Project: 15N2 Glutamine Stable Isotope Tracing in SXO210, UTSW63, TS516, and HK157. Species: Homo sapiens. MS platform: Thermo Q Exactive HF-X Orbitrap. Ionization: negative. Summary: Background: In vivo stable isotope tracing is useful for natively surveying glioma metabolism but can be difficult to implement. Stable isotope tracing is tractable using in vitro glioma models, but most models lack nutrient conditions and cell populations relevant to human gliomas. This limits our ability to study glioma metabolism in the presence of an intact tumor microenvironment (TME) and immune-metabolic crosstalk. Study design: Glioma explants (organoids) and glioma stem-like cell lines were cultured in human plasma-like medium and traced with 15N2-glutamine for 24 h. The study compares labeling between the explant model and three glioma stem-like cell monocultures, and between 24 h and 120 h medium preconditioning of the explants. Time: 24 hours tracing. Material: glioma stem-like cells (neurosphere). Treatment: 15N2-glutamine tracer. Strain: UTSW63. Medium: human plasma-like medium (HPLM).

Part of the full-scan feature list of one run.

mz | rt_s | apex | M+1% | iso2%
187.061 | 494 | 6.6e4 | - | -
139.015 | 494 | 5.5e4 | - | -
343.091 | 494 | 5.4e4 | - | -
176.056 | 494 | 4.2e4 | - | -
116.934 | 494 | 4.0e4 | - | -
184.984 | 494 | 3.8e4 | - | -
160.010 | 494 | 3.8e4 | - | -
184.001 | 495 | 5.8e5 | - | -
390.992 | 495 | 4.4e5 | 12 | 23
204.004 | 495 | 3.3e5 | - | -
369.010 | 495 | 3.0e5 | - | -
250.019 | 495 | 2.5e5 | - | -
228.049 | 495 | 2.4e5 | - | -
544.054 | 495 | 2.1e5 | - | -
320.011 | 495 | 1.9e5 | - | -
285.034 | 495 | 1.4e5 | - | -
528.079 | 495 | 1.2e5 | - | -
582.010 | 495 | 1.2e5 | - | -
327.997 | 495 | 1.2e5 | - | -
566.035 | 495 | 1.2e5 | - | -
560.028 | 495 | 1.1e5 | - | -
152.002 | 495 | 9.7e4 | - | -
406.966 | 495 | 8.8e4 | - | -
240.062 | 495 | 8.3e4 | - | -
248.973 | 495 | 8.0e4 | - | -
86.025 | 495 | 7.3e4 | - | -
227.983 | 495 | 6.7e4 | - | -
172.042 | 495 | 6.4e4 | - | -
119.031 | 495 | 5.5e4 | - | -
228.036 | 495 | 4.6e4 | - | -
175.061 | 495 | 4.5e4 | - | -
371.008 | 495 | 4.4e4 | - | -
94.982 | 495 | 3.9e4 | - | -
129.031 | 495 | 3.5e4 | - | -
93.034 | 495 | 3.5e4 | - | -
129.019 | 496 | 2.0e5 | - | -
206.001 | 496 | 1.1e5 | - | -
219.062 | 496 | 9.0e4 | - | -
157.062 | 496 | 7.7e4 | - | -
432.977 | 496 | 6.6e4 | - | -
144.030 | 496 | 6.3e4 | - | -
241.217 | 496 | 6.1e4 | - | -
341.108 | 496 | 6.0e4 | - | -
209.029 | 496 | 5.2e4 | - | -
186.000 | 496 | 4.7e4 | - | -
116.071 | 496 | 4.2e4 | - | -
401.959 | 496 | 4.1e4 | - | -
114.010 | 496 | 3.7e4 | - | -
77.642 | 496 | 3.4e4 | - | -
266.005 | 497 | 4.6e5 | 9 | -
250.031 | 497 | 4.3e5 | - | -
179.021 | 497 | 2.8e5 | - | -
224.844 | 497 | 1.4e5 | - | -
100.040 | 497 | 1.2e5 | - | -
281.978 | 497 | 1.2e5 | - | -
214.008 | 497 | 1.2e5 | - | -
182.021 | 497 | 6.6e4 | - | -
230.032 | 497 | 6.3e4 | - | -
105.019 | 497 | 6.0e4 | - | -
289.966 | 497 | 4.9e4 | - | -
348.008 | 497 | 4.8e4 | - | -
208.020 | 497 | 4.5e4 | - | -
110.025 | 497 | 4.3e4 | - | -
132.982 | 497 | 3.3e4 | - | -
334.125 | 499 | 1.2e5 | - | -
305.997 | 499 | 8.3e4 | - | -
185.118 | 499 | 5.5e4 | - | -
321.971 | 499 | 5.2e4 | - | -
167.023 | 499 | 5.1e4 | - | -
80.012 | 499 | 3.6e4 | - | -
301.065 | 500 | 8.5e4 | - | -
290.023 | 500 | 5.1e4 | - | -
94.998 | 500 | 4.5e4 | - | -
101.079 | 500 | 4.3e4 | - | -
269.212 | 500 | 3.7e4 | - | -
350.040 | 500 | 3.6e4 | - | -
170.012 | 501 | 7.9e4 | - | -
165.058 | 501 | 7.0e4 | - | -
119.059 | 501 | 5.2e4 | - | -
141.048 | 501 | 4.6e4 | - | -
211.931 | 501 | 3.2e4 | - | -
267.072 | 502 | 1.4e5 | - | -
379.082 | 502 | 6.6e4 | - | -
94.925 | 502 | 5.2e4 | - | -
316.879 | 502 | 4.0e4 | - | -
154.012 | 503 | 2.6e5 | - | -
251.989 | 503 | 1.5e5 | - | -
487.100 | 503 | 1.1e5 | - | -
287.049 | 503 | 1.1e5 | - | -
169.986 | 503 | 1.1e5 | - | -
132.923 | 503 | 9.0e4 | - | -
217.007 | 503 | 7.0e4 | - | -
92.928 | 503 | 7.0e4 | - | -
133.027 | 503 | 5.4e4 | - | -
116.025 | 503 | 4.8e4 | - | -
547.121 | 503 | 4.3e4 | - | -
214.033 | 503 | 4.0e4 | - | -
312.908 | 503 | 3.2e4 | - | -
428.026 | 504 | 2.8e5 | - | -
128.010 | 504 | 2.2e5 | - | -
